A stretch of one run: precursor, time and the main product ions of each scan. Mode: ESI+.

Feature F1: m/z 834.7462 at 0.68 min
strong (>30%): 135.003 162.051 191.046 191.080 203.052 216.920 454.882 572.759 586.729 668.721

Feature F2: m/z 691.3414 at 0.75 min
strong (>30%): 653.333 691.344
weak (<5%): 162.012 164.032 203.054 226.050 438.980 661.322 662.319 662.354

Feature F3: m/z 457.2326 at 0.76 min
strong (>30%): 457.235
weak (<5%): 80.947 135.003 149.022 165.010 203.053 241.042 281.097 341.003 420.988

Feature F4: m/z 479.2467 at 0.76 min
strong (>30%): 479.248
weak (<5%): 135.002 191.045 191.073 203.010 241.043 323.045 362.938 477.742

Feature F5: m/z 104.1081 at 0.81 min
strong (>30%): 58.068 60.083 104.108
weak (<5%): 56.052 59.075

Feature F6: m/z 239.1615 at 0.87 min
strong (>30%): 239.163
medium (5-30%): 135.000 180.901
weak (<5%): 80.953 91.055 105.003 122.060

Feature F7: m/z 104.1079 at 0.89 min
strong (>30%): 58.068 60.083 104.108
medium (5-30%): 59.076
weak (<5%): 56.052 61.012

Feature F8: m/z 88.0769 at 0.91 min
strong (>30%): 56.052 70.068 73.054 88.079
weak (<5%): 55.055

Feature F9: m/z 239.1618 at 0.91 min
strong (>30%): 239.166
medium (5-30%): 164.083
weak (<5%): 79.054

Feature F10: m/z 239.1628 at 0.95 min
strong (>30%): 239.166
weak (<5%): 105.077 109.099

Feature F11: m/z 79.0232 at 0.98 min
strong (>30%): 64.001
medium (5-30%): 61.014 62.992 64.971 79.024
weak (<5%): 59.970 62.021 64.258

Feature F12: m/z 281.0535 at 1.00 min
strong (>30%): 149.023 150.027 151.029 164.921 203.051 222.026 248.986 265.017 281.052
medium (5-30%): 191.002

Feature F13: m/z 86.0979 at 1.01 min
strong (>30%): 56.054 57.058
medium (5-30%): 70.067
weak (<5%): 54.041

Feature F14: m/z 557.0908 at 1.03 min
strong (>30%): 149.019 196.863 264.933 322.894 557.094
medium (5-30%): 80.950 135.003 258.817 266.930 376.731

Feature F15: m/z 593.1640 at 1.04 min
strong (>30%): 266.999 281.053 355.069
medium (5-30%): 147.065 177.072 191.042 221.085 400.981 413.270 415.042

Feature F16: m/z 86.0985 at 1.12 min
strong (>30%): 56.053
medium (5-30%): 57.060 70.067 86.100
weak (<5%): 58.068 69.074

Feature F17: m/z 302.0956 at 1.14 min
strong (>30%): 176.066
medium (5-30%): 149.021
weak (<5%): 184.981 203.054

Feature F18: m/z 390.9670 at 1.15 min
strong (>30%): 149.020
medium (5-30%): 275.049 333.005
weak (<5%): 121.027 150.033 156.946 211.013 215.018 264.946 279.161

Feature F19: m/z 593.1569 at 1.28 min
strong (>30%): 267.001 355.069
medium (5-30%): 73.048 221.085 265.023 281.054 326.965 371.092 400.996 415.036

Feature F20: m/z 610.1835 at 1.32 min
strong (>30%): 266.999 355.070 610.189
medium (5-30%): 147.065 221.085 281.051 326.963 400.982 415.038
weak (<5%): 73.048

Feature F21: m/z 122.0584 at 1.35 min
strong (>30%): 65.046 77.037 77.054 79.052 92.045 93.060 106.067
medium (5-30%): 62.984 92.051 107.074

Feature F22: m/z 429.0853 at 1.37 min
strong (>30%): 135.003 147.064 191.039 191.078 249.062 324.984 341.013
medium (5-30%): 80.951 203.053 249.013

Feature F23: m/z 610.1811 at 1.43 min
strong (>30%): 267.000 355.072 610.188
medium (5-30%): 147.066 221.085 281.054 326.967 400.985 415.041
weak (<5%): 73.048

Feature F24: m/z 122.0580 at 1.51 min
strong (>30%): 93.057 106.063 107.073
medium (5-30%): 51.026 77.039 77.047 79.055 92.056 94.065 122.060

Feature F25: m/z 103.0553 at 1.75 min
strong (>30%): 51.025 77.041 103.055
medium (5-30%): 50.019 61.032
weak (<5%): 51.067 75.028 78.036

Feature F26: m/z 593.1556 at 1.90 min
strong (>30%): 355.070
medium (5-30%): 73.048 221.086 266.992 267.005 281.047 400.984
weak (<5%): 341.016 355.723 400.969

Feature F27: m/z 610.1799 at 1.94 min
strong (>30%): 267.000 281.052 355.068
medium (5-30%): 147.067 207.037 221.084 265.023 326.970 400.983 593.351

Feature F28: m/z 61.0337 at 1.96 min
strong (>30%): 61.041
medium (5-30%): 60.860 61.031 61.193 61.223 61.278

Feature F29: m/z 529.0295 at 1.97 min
strong (>30%): 84.048 84.082 86.100 102.053 129.105 325.188 442.231 514.268 524.777
medium (5-30%): 454.296

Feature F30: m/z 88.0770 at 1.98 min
strong (>30%): 56.053 70.065 73.054 88.076
medium (5-30%): 53.042 56.966 57.012 71.991
weak (<5%): 58.033

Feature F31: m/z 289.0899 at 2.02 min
strong (>30%): 289.090
medium (5-30%): 156.010 231.084 243.043
weak (<5%): 156.016 168.010 170.030 197.042 199.059 215.056

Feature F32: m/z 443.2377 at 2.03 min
strong (>30%): 146.061 188.070 205.096
medium (5-30%): 89.062 133.086 144.080 170.062 227.079 239.147 349.189

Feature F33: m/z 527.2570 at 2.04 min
strong (>30%): 188.070 205.100
medium (5-30%): 144.078 146.060 323.165 509.228
weak (<5%): 69.037 118.067 132.078 170.060

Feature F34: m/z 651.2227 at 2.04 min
strong (>30%): 243.044 447.135
medium (5-30%): 316.059 402.111 430.105
weak (<5%): 205.095 261.056 386.116 591.361 651.218

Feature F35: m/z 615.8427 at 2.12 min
strong (>30%): 89.062 305.156 363.161 437.230 481.267 525.280 569.315 607.319 607.337 613.349

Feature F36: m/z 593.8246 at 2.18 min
strong (>30%): 133.084 261.134 363.165 393.202 437.222 437.255 481.255 481.281 525.289 585.303

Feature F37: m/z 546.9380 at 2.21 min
strong (>30%): 120.081 129.101 195.079 200.138 204.134 302.166 376.222 470.232 489.295 540.928

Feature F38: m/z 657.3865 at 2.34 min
strong (>30%): 89.062 133.086 640.364 648.875 649.377
medium (5-30%): 103.042 177.113 441.148 639.862 655.314

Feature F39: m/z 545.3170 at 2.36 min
strong (>30%): 89.061 133.086 177.112
medium (5-30%): 99.044 111.045 155.071 157.087 199.094 239.155 283.166

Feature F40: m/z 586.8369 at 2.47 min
strong (>30%): 393.214 437.238 481.261 525.290 578.322
medium (5-30%): 133.085 305.159 349.189 578.817 586.841

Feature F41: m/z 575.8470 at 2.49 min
strong (>30%): 89.061 133.086 177.113 287.148 567.332 567.831 569.317 575.842
medium (5-30%): 327.199 523.306

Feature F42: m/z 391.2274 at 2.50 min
strong (>30%): 89.062 133.087 149.023
medium (5-30%): 87.045 111.045 155.074 167.036 175.101 177.112 239.149

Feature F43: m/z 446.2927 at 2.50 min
strong (>30%): 89.062 133.086 147.102 342.023 349.179 393.211 429.273 437.236 446.289
medium (5-30%): 435.223

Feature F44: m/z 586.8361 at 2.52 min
strong (>30%): 261.134 305.157 349.183 393.206 437.239 481.266 525.288 569.320 578.327
medium (5-30%): 133.085

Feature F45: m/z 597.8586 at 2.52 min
strong (>30%): 89.061 133.086 177.112 589.348 597.857
medium (5-30%): 195.121 239.144 287.156 327.206 331.180

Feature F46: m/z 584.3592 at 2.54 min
strong (>30%): 89.062 133.087 177.112 567.332 567.829 575.846 584.357
medium (5-30%): 283.176 415.260 576.344

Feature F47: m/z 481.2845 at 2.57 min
strong (>30%): 87.047 89.062 133.086 177.116 239.152 287.156 371.231 455.253 464.260 472.768

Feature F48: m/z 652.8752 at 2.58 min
strong (>30%): 133.086 635.385 636.391
medium (5-30%): 89.061 177.112 393.211 481.263 525.297 644.359 652.869

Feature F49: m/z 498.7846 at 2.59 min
strong (>30%): 89.060 177.117 305.146 349.172 393.210 437.232 481.260 490.265
medium (5-30%): 133.086 261.127

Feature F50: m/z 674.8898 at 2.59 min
strong (>30%): 133.086 349.188 393.208 437.235 481.257 525.297 666.374 666.879 674.887
medium (5-30%): 569.316

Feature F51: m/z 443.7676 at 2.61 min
strong (>30%): 89.061 133.085 177.112 435.250
medium (5-30%): 87.047 111.044 155.072 195.121 239.149 283.173

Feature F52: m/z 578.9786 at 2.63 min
strong (>30%): 70.067 406.208 446.726 519.293 522.273 522.607 523.765
medium (5-30%): 253.128 491.297 543.272

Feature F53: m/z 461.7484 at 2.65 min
strong (>30%): 133.087 305.163 341.016 349.185 393.204 393.228 429.079 437.232 437.250 453.231

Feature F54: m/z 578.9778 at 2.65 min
strong (>30%): 70.066 406.206 446.727 491.296 519.290 522.273 522.608 523.760
medium (5-30%): 155.081 543.262

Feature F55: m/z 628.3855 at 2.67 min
strong (>30%): 89.062 133.087 611.357 619.870 620.376 628.385
medium (5-30%): 177.113 239.148 371.228 611.857

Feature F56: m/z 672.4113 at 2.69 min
strong (>30%): 89.061 133.086 655.384 663.899 664.404 672.411
medium (5-30%): 177.112 327.203 371.228 655.887

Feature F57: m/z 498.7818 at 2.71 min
strong (>30%): 89.061 261.131 305.157 349.187 393.210 437.241 481.264 490.270
medium (5-30%): 133.086 477.218

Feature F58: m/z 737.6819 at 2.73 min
strong (>30%): 675.007 675.339
medium (5-30%): 129.102 675.673 720.408
weak (<5%): 133.087 177.114 226.118 640.238 641.265

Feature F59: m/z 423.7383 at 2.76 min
strong (>30%): 89.062 133.086 331.168 347.173 349.178 375.203 391.190 393.216 415.227 419.231

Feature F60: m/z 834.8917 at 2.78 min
strong (>30%): 834.890
medium (5-30%): 288.203 458.188 517.274 588.311 717.348 718.353 825.887 830.439
weak (<5%): 816.884

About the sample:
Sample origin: Homo sapiens
Mass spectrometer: Q-Tof Premier
Study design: Serum metabolomics of human samples analysed by LC-MS on a Q-Tof Premier.
Sample: material: serum; method: Q-Tof Premier
Title: serum metabolomics
